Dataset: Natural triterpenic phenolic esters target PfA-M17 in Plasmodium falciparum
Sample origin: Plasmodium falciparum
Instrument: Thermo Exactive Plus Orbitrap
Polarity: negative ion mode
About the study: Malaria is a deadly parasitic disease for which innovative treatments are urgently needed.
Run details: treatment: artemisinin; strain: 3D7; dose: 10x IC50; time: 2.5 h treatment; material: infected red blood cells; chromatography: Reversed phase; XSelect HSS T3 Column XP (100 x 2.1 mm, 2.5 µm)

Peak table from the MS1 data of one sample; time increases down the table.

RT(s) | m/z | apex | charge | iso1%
865 | 339.065 | 7.2e5 | 1 | 15
866 | 173.008 | 2.9e6 | - | -
866 | 275.160 | 4.1e5 | - | -
866 | 251.175 | 4.9e5 | 1 | 17
866 | 392.311 | 4.0e5 | - | -
867 | 356.335 | 5.8e5 | - | -
867 | 163.039 | 7.4e5 | - | -
867 | 393.305 | 5.8e5 | 1 | 24
868 | 443.383 | 1.0e6 | - | -
868 | 355.331 | 2.3e6 | - | -
868 | 391.308 | 1.7e6 | - | -
868 | 158.081 | 8.4e5 | 1 | 8
868 | 261.133 | 6.3e5 | - | -
868 | 211.096 | 6.0e5 | - | -
869 | 243.008 | 7.2e5 | - | -
869 | 112.985 | 6.4e5 | - | -
869 | 298.201 | 6.2e5 | 1 | 20
869 | 157.050 | 6.0e5 | - | -
870 | 329.279 | 1.1e6 | 1 | 17
870 | 202.144 | 3.6e5 | - | -
870 | 233.102 | 2.5e6 | - | -
870 | 289.164 | 1.9e6 | - | -
870 | 292.175 | 1.3e6 | - | -
870 | 305.043 | 8.3e5 | - | -
871 | 268.131 | 1.6e6 | - | -
871 | 289.212 | 3.5e5 | - | -
872 | 196.975 | 6.5e5 | - | -
872 | 320.206 | 6.4e5 | - | -
872 | 344.243 | 3.6e5 | - | -
874 | 300.180 | 6.3e5 | - | -
874 | 270.128 | 5.3e5 | 1 | 14
874 | 144.102 | 5.1e5 | - | -
874 | 154.087 | 3.6e5 | - | -
875 | 256.227 | 6.8e5 | 1 | 20
875 | 284.149 | 3.7e5 | - | -
876 | 129.055 | 3.0e6 | 1 | 7
876 | 219.086 | 4.9e5 | - | -
876 | 387.285 | 4.0e5 | 1 | 23
876 | 316.248 | 3.9e5 | 1 | 20
876 | 422.086 | 3.8e5 | - | -
